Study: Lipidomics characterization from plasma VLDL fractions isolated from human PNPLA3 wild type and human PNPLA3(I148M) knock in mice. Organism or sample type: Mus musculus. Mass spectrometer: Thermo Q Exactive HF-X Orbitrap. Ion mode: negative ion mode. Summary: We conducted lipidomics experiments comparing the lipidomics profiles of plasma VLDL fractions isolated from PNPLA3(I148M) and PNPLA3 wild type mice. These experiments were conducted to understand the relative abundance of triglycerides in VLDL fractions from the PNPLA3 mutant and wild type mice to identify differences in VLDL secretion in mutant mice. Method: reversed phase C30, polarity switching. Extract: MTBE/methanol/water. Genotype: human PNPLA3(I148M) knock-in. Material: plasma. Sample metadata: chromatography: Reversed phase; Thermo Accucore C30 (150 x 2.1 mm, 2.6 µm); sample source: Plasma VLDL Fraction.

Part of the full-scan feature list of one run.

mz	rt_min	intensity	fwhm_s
248.904	0.13	4.4e5	8
248.905	0.30	2.9e5	10
249.042	0.33	3.6e5	9
249.050	0.34	3.3e5	25
358.899	0.83	6.2e5	45
356.901	0.91	1.3e6	46
312.911	0.91	4.5e5	46
314.909	0.91	2.4e5	45
248.902	0.92	5.2e5	15
560.876	0.92	3.4e5	45
346.872	0.94	3.4e6	47
348.870	0.95	2.7e6	45
350.867	0.95	5.2e5	37
201.802	0.98	1.6e7	4
257.819	0.98	6.4e6	4
219.892	0.98	2.6e6	4
259.816	0.98	2.4e6	4
273.828	0.98	2.4e6	4
275.824	0.98	2.1e6	4
200.805	0.98	1.8e6	4
223.886	0.98	8.2e5	4
219.845	0.98	4.9e5	4
261.813	0.98	3.8e5	4
205.840	1.00	2.7e7	6
209.833	1.00	8.1e6	6
255.822	1.00	6.4e6	4
221.852	1.00	5.6e6	4
221.889	1.00	2.6e6	4
225.846	1.00	1.7e6	4
203.844	1.00	1.6e6	6
229.882	1.00	1.4e6	4
220.855	1.00	1.4e6	4
339.916	1.00	1.4e6	4
301.826	1.00	1.3e6	4
299.829	1.00	1.3e6	4
231.879	1.00	1.2e6	3
211.831	1.00	1.0e6	5
267.856	1.00	8.0e5	3
228.886	1.00	7.3e5	3
265.850	1.00	6.6e5	4
263.853	1.00	5.2e5	4
206.839	1.00	4.7e5	6
343.910	1.00	4.7e5	4
208.836	1.00	4.7e5	4
219.856	1.00	3.9e5	4
238.932	1.00	2.7e5	4
215.868	1.01	2.5e6	13
297.869	1.01	1.8e6	4
299.866	1.01	1.7e6	4
217.865	1.01	1.5e6	12
301.863	1.01	6.1e5	4
230.883	1.01	4.9e5	4
229.920	1.01	3.6e5	14
267.848	1.01	3.4e5	5
231.917	1.01	2.9e5	13
233.877	1.01	2.4e5	4
219.862	1.01	2.3e5	14
316.961	1.03	2.3e5	7
257.939	1.04	2.5e5	13
298.943	1.07	2.7e5	12
359.919	1.13	4.2e5	8
211.097	1.16	2.6e5	8
248.954	1.18	2.6e5	10
305.119	1.18	2.2e5	12
447.135	1.20	2.2e5	10
248.899	1.21	4.3e5	24
242.176	1.21	3.6e5	11
225.072	1.29	8.5e5	9
209.095	1.30	6.4e5	9
448.042	1.30	2.8e5	9
536.975	1.32	3.6e5	9
237.126	1.36	5.7e5	10
309.171	1.36	2.6e5	9
293.176	1.42	7.7e5	10
239.129	1.42	3.4e5	9
346.872	1.45	3.5e6	229
350.867	1.45	5.2e5	204
348.870	1.47	2.6e6	220
249.041	1.47	2.5e5	13
249.048	1.53	4.3e5	16
248.897	1.54	3.5e5	6
265.158	1.59	3.6e5	12
248.954	1.65	2.3e5	16
248.903	1.66	5.0e5	22
249.041	1.66	2.9e5	3
297.153	1.74	3.1e5	12
235.926	1.75	4.7e6	4
231.932	1.75	1.3e6	4
215.868	1.75	1.2e6	4
225.897	1.75	1.2e6	5
217.865	1.75	7.8e5	4
207.837	1.75	6.7e5	4
205.839	1.75	4.8e5	3
207.931	1.75	4.4e5	4
210.884	1.75	3.4e5	9
233.931	1.75	3.0e5	4
248.902	1.78	5.3e5	13
249.048	1.83	4.0e5	10
249.042	1.91	4.5e5	5
311.169	2.03	6.1e5	13
